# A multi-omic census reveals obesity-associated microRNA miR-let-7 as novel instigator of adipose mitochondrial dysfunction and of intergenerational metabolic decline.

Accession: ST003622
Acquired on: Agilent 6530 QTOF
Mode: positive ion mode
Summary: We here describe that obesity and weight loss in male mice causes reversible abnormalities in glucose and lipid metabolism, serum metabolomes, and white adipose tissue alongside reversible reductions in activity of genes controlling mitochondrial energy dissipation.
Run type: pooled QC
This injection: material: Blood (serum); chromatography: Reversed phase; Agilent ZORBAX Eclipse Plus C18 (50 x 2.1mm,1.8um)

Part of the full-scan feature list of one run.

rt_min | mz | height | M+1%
3.79 | 191.091 | 3.6e3 | -
3.79 | 163.096 | 3.5e3 | -
3.79 | 484.757 | 2.5e3 | 49
3.79 | 151.035 | 9.5e2 | -
3.79 | 477.134 | 8.6e2 | -
3.79 | 77.061 | 8.2e2 | -
3.79 | 472.175 | 7.5e2 | -
3.79 | 619.118 | 1.7e3 | -
3.79 | 376.166 | 1.1e3 | -
3.80 | 401.095 | 4.1e3 | 15
3.80 | 601.302 | 2.1e3 | 74
3.80 | 103.040 | 1.8e3 | -
3.80 | 110.010 | 1.1e3 | -
3.80 | 176.126 | 1.0e3 | -
3.80 | 451.132 | 3.0e3 | 15
3.80 | 417.060 | 2.1e3 | -
3.80 | 423.081 | 1.3e3 | -
3.80 | 229.153 | 1.1e3 | -
3.80 | 61.037 | 7.0e2 | -
3.81 | 362.178 | 3.1e3 | -
3.81 | 355.172 | 2.1e3 | 44
3.81 | 378.087 | 1.3e3 | -
3.81 | 159.000 | 8.8e2 | -
3.82 | 547.236 | 3.8e3 | 49
3.82 | 340.196 | 3.7e3 | -
3.82 | 532.257 | 3.2e3 | 33
3.82 | 539.248 | 1.9e3 | 61
3.82 | 365.495 | 1.8e3 | -
3.82 | 378.205 | 1.2e3 | -
3.82 | 200.139 | 8.8e2 | -
3.82 | 359.836 | 1.5e3 | 72
3.82 | 219.121 | 1.4e3 | -
3.82 | 542.254 | 1.0e3 | -
3.82 | 558.228 | 8.0e2 | -
3.82 | 429.152 | 7.1e2 | -
3.83 | 183.988 | 9.7e2 | -
3.83 | 277.126 | 4.2e3 | 14
3.83 | 247.139 | 1.9e3 | -
3.83 | 399.103 | 1.6e3 | -
3.83 | 312.678 | 1.4e3 | -
3.83 | 173.080 | 1.0e3 | -
3.83 | 207.113 | 9.1e2 | -
3.83 | 184.984 | 8.1e2 | -
3.84 | 145.049 | 1.4e3 | -
3.84 | 355.099 | 1.1e3 | -
3.84 | 142.961 | 1.0e3 | -
3.84 | 90.008 | 1.3e3 | -
3.85 | 405.198 | 2.8e3 | -
3.85 | 194.122 | 9.0e2 | -
3.85 | 140.962 | 8.8e2 | -
3.85 | 182.080 | 3.1e3 | -
3.85 | 261.139 | 1.1e3 | -
3.85 | 147.074 | 7.4e2 | -
3.86 | 140.068 | 3.9e3 | -
3.86 | 142.086 | 2.1e3 | -
3.86 | 106.085 | 1.9e3 | -
3.86 | 351.701 | 8.4e2 | -
3.86 | 374.140 | 7.7e2 | -
3.86 | 91.505 | 7.3e2 | -
3.86 | 123.056 | 7.2e2 | -
3.87 | 368.093 | 4.2e3 | -
3.87 | 247.118 | 1.5e3 | -
3.87 | 207.985 | 6.9e2 | -
3.87 | 433.748 | 1.1e3 | -
3.88 | 122.964 | 1.7e3 | -
3.88 | 456.747 | 1.0e3 | -
3.88 | 254.137 | 4.0e3 | -
3.88 | 173.081 | 2.7e3 | -
3.88 | 85.029 | 9.4e2 | -
3.88 | 131.930 | 7.0e2 | -
3.88 | 376.158 | 6.8e2 | -
3.89 | 301.124 | 9.5e2 | -
3.89 | 198.000 | 7.3e2 | -
3.89 | 201.074 | 2.3e3 | -
3.89 | 229.150 | 7.7e2 | -
3.89 | 923.234 | 6.9e2 | -
3.90 | 157.084 | 2.3e3 | -
3.90 | 419.315 | 8.2e2 | -
3.90 | 179.090 | 7.1e2 | -
3.90 | 495.158 | 2.9e3 | 25
3.90 | 130.044 | 6.9e2 | -
3.91 | 199.144 | 2.4e3 | -
3.91 | 924.017 | 1.5e3 | 30
3.91 | 421.115 | 1.9e3 | -
3.92 | 1041.431 | 1.0e3 | -
3.93 | 445.121 | 4.0e3 | -
3.93 | 146.117 | 3.4e3 | 15
3.93 | 136.049 | 2.2e3 | -
3.93 | 461.086 | 1.6e3 | -
3.93 | 400.254 | 1.2e3 | -
3.93 | 467.105 | 1.0e3 | -
3.93 | 223.062 | 8.1e2 | -
3.93 | 136.051 | 1.9e3 | -
3.94 | 316.138 | 2.9e3 | -
3.94 | 229.155 | 1.4e3 | -
3.94 | 223.992 | 1.0e3 | -
3.94 | 324.166 | 4.1e3 | -
3.94 | 384.222 | 2.6e3 | -
3.94 | 406.207 | 2.1e3 | -
3.94 | 362.126 | 9.4e2 | -
3.94 | 151.033 | 9.2e2 | -
3.94 | 207.985 | 7.6e2 | -
3.95 | 231.171 | 2.6e3 | -
3.95 | 253.126 | 2.2e3 | -
3.95 | 270.156 | 2.0e3 | -
3.95 | 171.112 | 1.4e3 | -
3.95 | 250.112 | 1.4e3 | -
3.95 | 186.074 | 9.6e2 | -
3.95 | 640.290 | 8.4e2 | -
3.95 | 183.096 | 6.8e2 | -
3.95 | 280.131 | 1.6e3 | -
3.95 | 165.112 | 1.5e3 | -
3.95 | 154.969 | 1.1e3 | -
3.95 | 301.128 | 9.5e2 | -
3.95 | 156.043 | 8.6e2 | -
3.96 | 298.098 | 3.8e3 | -
3.96 | 421.148 | 3.4e3 | -
3.96 | 443.129 | 1.3e3 | -
3.96 | 389.135 | 1.1e3 | -
3.96 | 318.155 | 1.6e3 | -
3.97 | 110.011 | 1.2e3 | -
3.97 | 196.122 | 7.1e2 | -
3.98 | 89.060 | 2.9e3 | -
3.98 | 828.425 | 1.8e3 | -
3.98 | 177.111 | 1.7e3 | -
3.98 | 139.051 | 1.7e3 | -
3.98 | 827.921 | 1.6e3 | 150
3.98 | 621.440 | 9.0e2 | -
3.98 | 133.086 | 3.9e3 | -
3.98 | 323.105 | 2.0e3 | -
3.98 | 709.792 | 1.8e3 | -
3.98 | 412.552 | 1.1e3 | -
3.98 | 45.034 | 8.8e2 | -
3.98 | 855.427 | 7.2e2 | -
3.99 | 710.224 | 2.1e3 | -
3.99 | 145.048 | 1.0e3 | -
3.99 | 993.504 | 9.9e2 | -
3.99 | 710.074 | 2.8e3 | -
3.99 | 129.055 | 2.7e3 | -
3.99 | 709.934 | 2.4e3 | -
3.99 | 828.090 | 2.3e3 | -
3.99 | 242.013 | 2.1e3 | -
3.99 | 151.036 | 8.4e2 | -
3.99 | 90.512 | 8.0e2 | -
4.00 | 413.142 | 2.7e3 | -
4.00 | 223.115 | 2.6e3 | -
4.00 | 111.044 | 1.6e3 | -
4.00 | 539.181 | 1.2e3 | -
4.00 | 145.044 | 1.1e3 | -
4.00 | 159.967 | 8.0e2 | -
4.00 | 585.796 | 3.6e3 | 64
4.00 | 115.076 | 2.8e3 | -
4.00 | 321.152 | 2.5e3 | -
4.00 | 103.039 | 1.8e3 | -
4.00 | 316.195 | 1.7e3 | -
4.01 | 298.186 | 8.7e2 | -
4.01 | 203.089 | 7.2e2 | -
4.01 | 313.065 | 1.6e3 | -
4.01 | 235.121 | 1.4e3 | -
4.01 | 307.127 | 1.1e3 | -
4.02 | 463.107 | 4.1e3 | -
4.02 | 305.023 | 2.8e3 | -
4.02 | 493.904 | 2.3e3 | 79
4.02 | 651.223 | 2.1e3 | -
4.02 | 786.165 | 1.5e3 | -
4.02 | 637.238 | 1.4e3 | -
4.02 | 447.136 | 1.2e3 | -
4.02 | 530.183 | 1.2e3 | -
4.02 | 444.256 | 9.9e2 | -
4.02 | 505.111 | 9.7e2 | -
4.02 | 415.050 | 9.3e2 | -
4.02 | 991.936 | 8.3e2 | -
4.03 | 443.238 | 4.0e3 | -
4.03 | 160.092 | 3.7e3 | -
4.03 | 740.358 | 2.8e3 | 54
4.03 | 140.069 | 1.8e3 | -
4.03 | 655.284 | 1.1e3 | -
4.03 | 116.059 | 1.1e3 | -
4.03 | 504.111 | 7.5e2 | -
4.03 | 443.242 | 3.9e3 | -
4.03 | 551.149 | 8.0e2 | -
4.04 | 1012.940 | 1.6e3 | 91
4.04 | 428.244 | 1.1e3 | -
4.04 | 924.883 | 8.4e2 | 161
4.04 | 917.893 | 3.5e3 | 104
4.04 | 449.966 | 3.2e3 | 45
4.04 | 450.215 | 3.0e3 | -
4.04 | 608.266 | 1.3e3 | -
4.04 | 573.312 | 9.8e2 | -
4.04 | 919.392 | 8.2e2 | -
4.05 | 463.444 | 4.2e3 | 56
4.05 | 607.605 | 4.2e3 | 72
4.05 | 463.695 | 4.1e3 | -
4.05 | 612.267 | 3.7e3 | 67
4.05 | 606.945 | 3.7e3 | 116
4.05 | 455.955 | 2.8e3 | -
4.05 | 456.204 | 2.4e3 | -
4.05 | 661.325 | 1.2e3 | 48
4.05 | 936.867 | 9.8e2 | 108
4.05 | 463.190 | 9.3e2 | -
4.05 | 866.302 | 8.1e2 | -
4.05 | 844.313 | 1.9e3 | 49
4.05 | 924.008 | 1.4e3 | -
4.05 | 920.900 | 1.2e3 | -
4.05 | 281.114 | 1.1e3 | -
4.05 | 574.299 | 1.0e3 | -
4.05 | 617.256 | 9.6e2 | -
4.05 | 460.211 | 7.0e2 | -
4.05 | 928.880 | 6.8e2 | 149
4.06 | 459.449 | 2.3e3 | 39
4.06 | 217.102 | 1.0e3 | -
4.06 | 561.226 | 7.9e2 | -
4.06 | 847.367 | 1.1e3 | -
4.06 | 202.068 | 1.1e3 | -
4.06 | 209.135 | 1.0e3 | -
4.06 | 195.074 | 8.5e2 | -
4.06 | 42.034 | 6.8e2 | -
4.07 | 230.059 | 2.1e3 | -
4.07 | 214.019 | 8.2e2 | -
4.07 | 860.379 | 7.8e2 | -
4.07 | 273.130 | 6.9e2 | -
4.07 | 161.043 | 6.9e2 | -
4.07 | 338.178 | 7.7e2 | -
4.08 | 341.043 | 3.8e3 | -
4.08 | 132.100 | 3.1e3 | -
4.08 | 385.218 | 1.4e3 | -
4.08 | 100.157 | 1.1e3 | -
4.08 | 423.197 | 7.5e2 | -
4.09 | 687.413 | 3.8e3 | -
4.09 | 143.106 | 3.0e3 | -
4.09 | 363.025 | 1.6e3 | -
4.09 | 991.368 | 1.0e3 | 87
4.09 | 125.096 | 9.2e2 | -
4.09 | 245.097 | 7.9e2 | -
4.09 | 503.187 | 7.6e2 | -
4.09 | 421.166 | 1.6e3 | -
4.09 | 183.099 | 1.3e3 | -
4.09 | 357.241 | 1.1e3 | -
4.09 | 732.389 | 1.1e3 | -
4.09 | 413.120 | 8.9e2 | -
4.09 | 359.132 | 8.5e2 | -
4.10 | 611.191 | 3.9e3 | 85
4.10 | 901.810 | 3.5e3 | 22
4.10 | 916.281 | 3.5e3 | 91
4.10 | 566.902 | 2.7e3 | -
4.10 | 908.296 | 2.3e3 | 100
4.10 | 605.866 | 2.1e3 | 87
4.10 | 601.205 | 2.0e3 | -
4.10 | 610.858 | 7.3e2 | -
4.10 | 158.095 | 1.6e3 | -
4.10 | 478.272 | 1.4e3 | -
4.10 | 601.873 | 1.1e3 | -
4.10 | 912.303 | 9.0e2 | -
4.10 | 365.179 | 8.7e2 | -
4.10 | 923.269 | 8.7e2 | -
4.10 | 927.268 | 8.5e2 | 72
4.10 | 204.154 | 8.4e2 | -
4.10 | 854.310 | 8.4e2 | 67
4.10 | 90.007 | 8.0e2 | -
4.11 | 533.175 | 3.4e3 | 20
4.11 | 853.797 | 1.1e3 | 49
4.11 | 539.185 | 3.8e3 | -
4.11 | 952.488 | 3.3e3 | 58
4.11 | 161.065 | 1.3e3 | -
4.11 | 89.061 | 1.3e3 | -
4.11 | 111.046 | 1.2e3 | -
4.11 | 328.233 | 7.8e2 | -
4.11 | 419.314 | 7.0e2 | -
4.11 | 813.832 | 6.9e2 | 64
4.12 | 512.247 | 3.6e3 | 21
4.12 | 222.101 | 1.9e3 | -
4.12 | 133.087 | 1.8e3 | -
4.12 | 136.073 | 1.5e3 | -
4.12 | 555.160 | 7.7e2 | -
4.12 | 244.081 | 2.0e3 | -
4.12 | 177.112 | 1.1e3 | -
4.13 | 196.098 | 4.2e3 | -
4.13 | 218.079 | 3.8e3 | -
4.13 | 273.096 | 2.3e3 | -
4.13 | 158.965 | 1.5e3 | -
4.13 | 129.057 | 1.3e3 | -
4.13 | 244.152 | 1.1e3 | -
4.13 | 666.311 | 8.8e2 | -
4.14 | 114.088 | 1.8e3 | -
4.14 | 178.085 | 1.4e3 | -
4.14 | 150.091 | 1.4e3 | -
4.14 | 333.117 | 1.0e3 | -
4.14 | 223.992 | 9.1e2 | -
4.14 | 420.739 | 8.9e2 | -
4.14 | 195.995 | 8.9e2 | -
4.14 | 621.275 | 6.9e2 | -
4.14 | 261.138 | 2.7e3 | -
4.14 | 190.051 | 2.6e3 | -
4.14 | 224.093 | 2.0e3 | -
4.14 | 514.287 | 1.5e3 | 32
4.14 | 110.012 | 1.1e3 | -
4.14 | 263.141 | 8.7e2 | -
4.14 | 329.210 | 7.7e2 | -
4.15 | 186.111 | 1.8e3 | -
4.15 | 172.097 | 1.3e3 | -
4.15 | 103.041 | 1.8e3 | -
4.15 | 179.990 | 1.6e3 | -
4.15 | 357.097 | 1.3e3 | -
4.15 | 145.046 | 1.2e3 | -
4.15 | 531.184 | 1.2e3 | -
4.15 | 439.104 | 9.2e2 | -
4.15 | 115.086 | 7.0e2 | -
4.16 | 408.216 | 2.4e3 | -
4.16 | 509.202 | 2.1e3 | -
4.16 | 158.962 | 1.7e3 | -
4.16 | 179.992 | 1.6e3 | -
4.16 | 178.121 | 1.2e3 | -
4.16 | 206.148 | 8.4e2 | -
4.16 | 559.494 | 3.5e3 | -
4.16 | 466.247 | 2.6e3 | 31
4.16 | 240.144 | 1.5e3 | -
4.16 | 390.186 | 1.1e3 | -
4.16 | 223.988 | 1.1e3 | -
4.16 | 195.124 | 9.4e2 | -
4.17 | 559.290 | 3.3e3 | -
4.17 | 466.416 | 2.5e3 | -
4.17 | 559.092 | 2.4e3 | -
4.17 | 267.145 | 2.3e3 | -
4.17 | 699.110 | 2.0e3 | -
4.17 | 261.134 | 2.0e3 | -
4.17 | 223.118 | 1.6e3 | -
4.17 | 924.014 | 1.6e3 | -
4.17 | 466.080 | 1.4e3 | -
4.17 | 698.618 | 1.3e3 | -
4.17 | 195.121 | 1.2e3 | -
4.17 | 263.077 | 1.1e3 | -
4.17 | 217.105 | 9.7e2 | -
4.17 | 139.963 | 6.8e2 | -
4.17 | 143.994 | 6.8e2 | -
4.17 | 81.521 | 2.5e3 | -
4.17 | 140.068 | 2.3e3 | -
4.17 | 698.866 | 2.1e3 | 48
4.17 | 559.690 | 2.1e3 | -
4.17 | 429.245 | 1.9e3 | -
4.17 | 465.194 | 1.2e3 | -
4.17 | 559.897 | 9.2e2 | -
4.17 | 172.959 | 7.6e2 | -
4.18 | 226.166 | 3.1e3 | -
4.18 | 434.199 | 3.1e3 | -
4.18 | 412.216 | 1.9e3 | -
4.18 | 127.039 | 1.8e3 | -
4.18 | 167.012 | 1.5e3 | -
4.18 | 145.051 | 1.0e3 | -
4.18 | 931.149 | 7.8e2 | 162
4.18 | 206.102 | 7.7e2 | -
4.19 | 583.209 | 4.1e3 | 29
4.19 | 577.202 | 3.9e3 | -
4.19 | 116.977 | 1.2e3 | -
4.19 | 83.050 | 1.2e3 | -
4.19 | 154.969 | 8.6e2 | -
4.19 | 206.153 | 6.8e2 | -
4.19 | 60.046 | 1.3e3 | -
4.19 | 90.508 | 1.0e3 | -
4.20 | 559.697 | 8.9e2 | -
4.20 | 130.049 | 7.1e2 | -
4.20 | 276.133 | 2.8e3 | -
4.20 | 270.190 | 2.0e3 | -
4.20 | 225.111 | 1.5e3 | -
4.20 | 249.155 | 1.3e3 | -
4.21 | 274.113 | 3.2e3 | -
4.21 | 310.980 | 1.4e3 | -
4.21 | 227.174 | 9.7e2 | -
4.21 | 149.989 | 7.6e2 | -
4.21 | 114.065 | 2.7e3 | -
4.21 | 160.099 | 2.1e3 | -
4.21 | 473.282 | 1.2e3 | 65
4.21 | 89.060 | 8.1e2 | -
4.22 | 114.089 | 4.1e3 | -
4.22 | 340.185 | 2.8e3 | -
4.22 | 106.086 | 2.0e3 | -
4.22 | 245.099 | 2.0e3 | -
4.22 | 141.090 | 1.2e3 | -
4.22 | 98.984 | 1.0e3 | -
4.22 | 116.071 | 9.9e2 | -
4.22 | 913.394 | 9.4e2 | -
4.22 | 601.934 | 9.3e2 | 80
4.22 | 177.113 | 8.9e2 | -
4.22 | 173.126 | 8.8e2 | -
4.22 | 195.992 | 8.6e2 | -
4.22 | 224.126 | 7.9e2 | -
4.22 | 575.205 | 3.0e3 | -
4.22 | 284.112 | 2.7e3 | -
4.22 | 553.235 | 1.9e3 | -
4.22 | 240.143 | 1.4e3 | -
4.22 | 437.208 | 1.2e3 | -
4.22 | 144.063 | 1.2e3 | -
4.22 | 944.549 | 1.1e3 | -
4.22 | 223.119 | 1.1e3 | -
4.22 | 263.139 | 1.1e3 | -
4.23 | 420.674 | 1.4e3 | -
4.23 | 662.309 | 3.5e3 | 56
4.23 | 839.840 | 3.1e3 | 84
4.23 | 847.829 | 3.0e3 | 49
4.23 | 560.233 | 2.7e3 | 81
4.23 | 424.418 | 2.5e3 | 53
